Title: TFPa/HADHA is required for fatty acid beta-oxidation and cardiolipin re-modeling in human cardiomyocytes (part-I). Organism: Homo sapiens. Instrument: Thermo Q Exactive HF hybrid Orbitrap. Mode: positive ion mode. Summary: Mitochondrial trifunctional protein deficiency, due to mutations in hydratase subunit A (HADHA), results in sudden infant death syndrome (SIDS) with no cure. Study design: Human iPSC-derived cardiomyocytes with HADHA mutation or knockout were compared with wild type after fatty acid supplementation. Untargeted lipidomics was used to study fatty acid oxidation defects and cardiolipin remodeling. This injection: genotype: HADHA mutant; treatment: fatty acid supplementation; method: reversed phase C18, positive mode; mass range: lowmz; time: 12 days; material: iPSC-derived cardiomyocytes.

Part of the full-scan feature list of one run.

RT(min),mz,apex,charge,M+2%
7.76,145.101,6.3e5,-,-
7.76,201.164,4.3e5,-,-
7.76,213.164,4.2e5,-,-
7.76,812.653,4.1e5,1,-
7.76,435.322,3.6e5,-,-
7.76,718.634,3.5e5,1,-
7.76,663.453,3.4e5,1,-
7.76,173.133,3.3e5,-,-
7.76,175.148,3.2e5,-,-
7.76,187.148,3.1e5,-,-
7.76,198.177,2.9e5,-,-
7.76,265.144,2.8e5,-,-
7.76,159.117,2.8e5,-,-
7.76,177.164,2.8e5,-,-
7.76,787.640,2.6e5,-,-
7.76,750.557,2.6e5,-,-
7.76,164.920,2.4e5,-,-
7.76,133.101,2.2e5,-,-
7.76,760.621,2.1e5,-,-
7.77,419.315,2.4e5,-,-
7.78,132.138,7.1e5,-,-
7.79,130.153,2.2e5,-,-
7.80,872.710,3.4e5,1,-
7.81,550.474,1.1e6,-,-
7.81,214.953,2.3e5,-,-
7.81,279.173,2.3e5,-,-
7.82,130.161,4.3e5,-,-
7.83,192.138,3.8e5,-,-
7.84,658.611,5.5e5,1,-
7.84,636.629,5.4e5,1,-
7.84,225.209,5.2e5,-,-
7.84,681.579,3.9e5,-,-
7.84,650.644,3.2e5,1,-
7.84,846.694,2.5e5,1,-
7.84,843.731,2.5e5,1,-
7.85,338.233,4.9e5,-,-
7.86,149.019,3.6e5,-,-
7.86,214.105,4.1e5,-,-
7.87,236.073,7.9e5,-,-
7.87,149.017,2.2e5,-,-
7.89,303.147,3.0e5,-,-
7.89,576.490,2.6e5,-,-
7.90,317.115,6.3e5,1,-
7.91,131.162,2.7e6,-,-
7.91,414.270,9.5e5,-,-
7.91,216.923,5.3e5,-,-
7.91,323.196,4.9e5,-,-
7.91,226.951,4.6e5,-,-
7.91,579.293,4.6e5,1,-
7.91,464.373,3.0e5,-,-
7.91,213.191,2.8e5,-,-
7.91,872.709,2.2e5,-,-
7.91,429.240,2.2e5,-,-
7.93,691.418,2.3e5,-,-
7.94,211.194,6.7e5,-,-
7.95,130.165,2.1e5,-,-
7.96,214.109,2.2e5,-,-
7.96,925.709,2.2e5,-,-
7.97,705.517,8.5e5,-,-
7.97,214.074,3.9e5,-,-
7.98,141.000,3.1e6,-,-
7.98,214.102,9.4e5,-,-
7.99,814.670,3.6e5,1,-
7.99,583.566,2.4e5,-,-
8.00,393.290,5.8e5,-,-
8.00,338.342,2.4e5,-,-
8.01,712.681,3.2e6,1,12
8.01,669.614,3.1e6,-,-
8.01,726.697,2.8e6,1,-
8.01,151.888,2.7e6,2,-
8.01,160.652,2.3e6,-,-
8.01,151.892,1.6e6,-,-
8.01,160.898,1.5e6,-,-
8.01,236.167,1.5e6,-,-
8.01,698.666,1.4e6,1,-
8.01,152.139,1.1e6,-,-
8.01,668.618,9.9e5,-,-
8.01,160.903,9.7e5,-,-
8.01,161.886,7.2e5,-,-
8.01,152.143,6.5e5,-,-
8.01,161.891,4.3e5,-,-
8.01,419.315,4.2e5,-,-
8.01,683.629,4.0e5,-,-
8.01,270.229,3.8e5,-,-
8.01,350.254,3.5e5,-,-
8.01,371.240,3.2e5,-,-
8.01,162.137,3.1e5,-,-
8.01,161.149,3.1e5,-,-
8.01,685.654,3.1e5,-,-
8.01,642.903,2.5e5,-,-
8.01,623.165,2.2e5,-,-
8.02,188.055,5.9e5,-,-
8.02,125.107,4.6e5,-,-
8.02,140.068,2.2e5,-,-
8.03,269.226,1.7e6,-,-
8.04,129.102,8.8e5,-,-
8.04,715.545,7.8e5,1,-
8.04,684.651,5.0e5,-,-
8.04,532.439,4.9e5,-,-
8.04,694.635,4.9e5,-,-
